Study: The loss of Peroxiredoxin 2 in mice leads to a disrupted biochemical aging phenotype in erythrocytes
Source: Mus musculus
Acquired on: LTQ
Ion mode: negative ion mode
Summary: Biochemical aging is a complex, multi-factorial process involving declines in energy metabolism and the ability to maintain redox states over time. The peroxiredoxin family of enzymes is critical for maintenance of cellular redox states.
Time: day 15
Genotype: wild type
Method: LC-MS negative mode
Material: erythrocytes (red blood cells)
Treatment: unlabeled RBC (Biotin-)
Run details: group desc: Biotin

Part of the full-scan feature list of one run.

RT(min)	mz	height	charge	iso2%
4.34	573.9	1.5e3	-	-
4.34	409.7	1.3e3	-	-
4.34	324.6	1.3e3	-	-
4.34	313.4	2.2e3	-	-
4.34	304.3	2.0e3	-	-
4.34	392.5	1.9e3	-	-
4.34	586.2	1.9e3	-	-
4.34	377.3	1.3e3	-	-
4.34	516.7	1.3e3	-	-
4.35	261.2	5.8e3	-	-
4.35	272.9	2.8e3	-	-
4.35	434.2	2.0e3	-	-
4.35	437.3	1.7e3	-	-
4.35	396.7	1.7e3	-	-
4.35	945.3	1.5e3	-	-
4.35	618.3	1.5e3	-	-
4.35	414.1	1.4e3	-	-
4.36	534.2	6.2e3	1	16
4.36	475.2	4.1e3	-	-
4.36	248.1	3.5e3	-	-
4.36	618.8	3.3e3	-	-
4.36	617.6	2.4e3	-	-
4.36	341.1	1.4e3	-	-
4.36	570.7	1.4e3	-	-
4.37	228.4	8.2e3	-	-
4.37	639.5	3.4e3	-	-
4.37	641.3	2.3e3	1	-
4.37	327.3	2.3e3	-	-
4.37	670.7	2.0e3	-	-
4.37	340.5	1.8e3	-	-
4.37	587.2	2.0e3	-	-
4.37	572.7	1.7e3	-	-
4.37	807.5	1.3e3	-	-
4.38	330.5	2.8e3	-	-
4.38	259.2	2.7e3	-	-
4.38	310.4	2.2e3	-	-
4.38	387.7	1.9e3	-	-
4.38	432.8	1.7e3	-	-
4.38	331.7	1.6e3	-	-
4.38	367.9	1.4e3	-	-
4.38	532.2	1.3e3	-	-
4.39	373.8	1.9e3	-	-
4.39	575.3	1.6e3	-	-
4.39	384.7	1.6e3	-	-
4.39	266.3	1.5e3	-	-
4.39	624.2	1.5e3	-	-
4.39	464.7	1.3e3	-	-
4.40	312.6	7.2e3	-	-
4.40	374.9	5.3e3	-	-
4.40	272.5	2.7e3	-	-
4.40	378.9	2.2e3	-	-
4.40	258.5	2.2e3	-	-
4.40	376.7	1.8e3	-	-
4.40	429.7	1.8e3	-	-
4.40	339.6	1.6e3	-	-
4.40	344.2	1.6e3	-	-
4.40	556.4	1.5e3	-	-
4.40	611.5	1.4e3	-	-
4.40	403.9	1.3e3	-	-
4.40	374.8	4.5e3	-	-
4.40	372.5	3.4e3	-	-
4.40	250.2	3.3e3	-	-
4.40	326.4	2.8e3	-	-
4.40	396.2	2.7e3	-	-
4.40	390.3	2.2e3	-	-
4.40	435.6	2.0e3	-	-
4.40	561.9	1.8e3	-	-
4.40	673.2	1.8e3	1	-
4.40	335.5	1.7e3	-	-
4.40	460.5	1.7e3	-	-
4.40	480.3	1.7e3	-	-
4.40	488.0	1.5e3	-	-
4.40	643.3	1.4e3	-	-
4.40	606.4	1.4e3	-	-
4.41	401.7	2.0e3	-	-
4.41	387.1	1.7e3	-	-
4.42	417.9	3.0e3	-	-
4.42	412.6	2.0e3	-	-
4.42	542.6	1.7e3	1	-
4.42	340.8	1.6e3	-	-
4.42	523.7	1.4e3	-	-
4.42	463.6	1.3e3	-	-
4.43	436.6	1.7e3	-	-
4.43	404.6	1.6e3	-	-
4.43	388.3	1.6e3	-	-
4.43	577.5	1.5e3	-	-
4.43	421.4	1.4e3	-	-
4.43	613.0	1.4e3	-	-
4.43	206.2	4.8e3	-	-
4.43	350.2	3.1e3	-	-
4.43	392.3	2.3e3	-	-
4.43	302.4	2.0e3	-	-
4.43	224.2	1.9e3	-	-
4.43	354.1	1.6e3	-	-
4.43	352.9	1.4e3	-	-
4.44	257.2	7.1e3	-	-
4.44	329.2	3.2e3	-	-
4.44	515.8	2.7e3	-	-
4.44	309.3	2.0e3	-	-
4.44	314.3	2.0e3	-	-
